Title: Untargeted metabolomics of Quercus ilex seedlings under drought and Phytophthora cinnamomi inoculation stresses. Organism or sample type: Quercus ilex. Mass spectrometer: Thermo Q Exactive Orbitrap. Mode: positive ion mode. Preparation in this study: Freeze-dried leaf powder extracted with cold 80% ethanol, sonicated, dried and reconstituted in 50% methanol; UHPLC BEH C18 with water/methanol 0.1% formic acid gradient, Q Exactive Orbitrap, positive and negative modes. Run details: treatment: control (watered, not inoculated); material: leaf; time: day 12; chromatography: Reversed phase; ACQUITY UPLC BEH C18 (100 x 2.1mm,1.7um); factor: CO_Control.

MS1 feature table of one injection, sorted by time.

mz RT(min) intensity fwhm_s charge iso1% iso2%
359.763 5.33 1.5e6 3 2 40 -
309.096 5.33 1.5e6 4 - - -
171.138 5.33 1.4e6 6 - - -
443.096 5.33 1.3e6 3 1 25 -
177.091 5.33 8.4e6 3 1 12 -
212.128 5.33 7.2e6 3 1 11 -
142.122 5.33 5.4e6 3 1 9 -
195.101 5.33 2.8e6 3 1 14 -
353.156 5.34 4.6e6 3 1 18 -
505.203 5.34 2.2e6 2 1 26 29
515.209 5.34 8.5e6 3 1 23 -
303.013 5.34 8.4e6 3 1 17 -
457.037 5.34 3.1e6 4 1 23 -
395.131 5.34 2.1e6 3 1 20 -
510.254 5.34 1.5e6 3 1 23 -
123.117 5.35 7.1e6 6 - - -
181.122 5.35 6.1e6 3 1 13 -
311.148 5.35 4.8e6 3 1 20 -
329.159 5.35 3.2e6 3 1 18 -
392.227 5.35 1.9e6 3 - - -
355.172 5.35 1.9e6 4 1 17 -
493.227 5.35 1.9e6 3 1 25 -
249.112 5.35 7.1e6 3 1 14 -
153.127 5.35 4.6e6 3 1 11 -
139.111 5.35 3.0e6 3 1 11 -
267.156 5.36 3.5e6 3 1 14 -
498.400 5.36 2.3e6 3 1 30 -
183.101 5.36 1.5e6 3 - - -
401.156 5.36 3.5e6 3 1 22 -
527.136 5.37 3.5e6 3 1 26 -
145.086 5.37 1.5e6 3 - - -
335.133 5.37 1.5e6 3 1 18 -
522.181 5.37 1.4e6 3 1 20 -
451.157 5.37 1.3e6 5 - - -
662.222 5.37 8.4e6 3 1 36 10
185.117 5.37 4.8e6 3 1 11 -
593.219 5.37 2.1e6 3 1 28 -
225.109 5.38 8.5e6 3 1 11 -
260.091 5.38 1.3e6 2 2 25 -
503.209 5.38 1.2e7 3 1 24 4
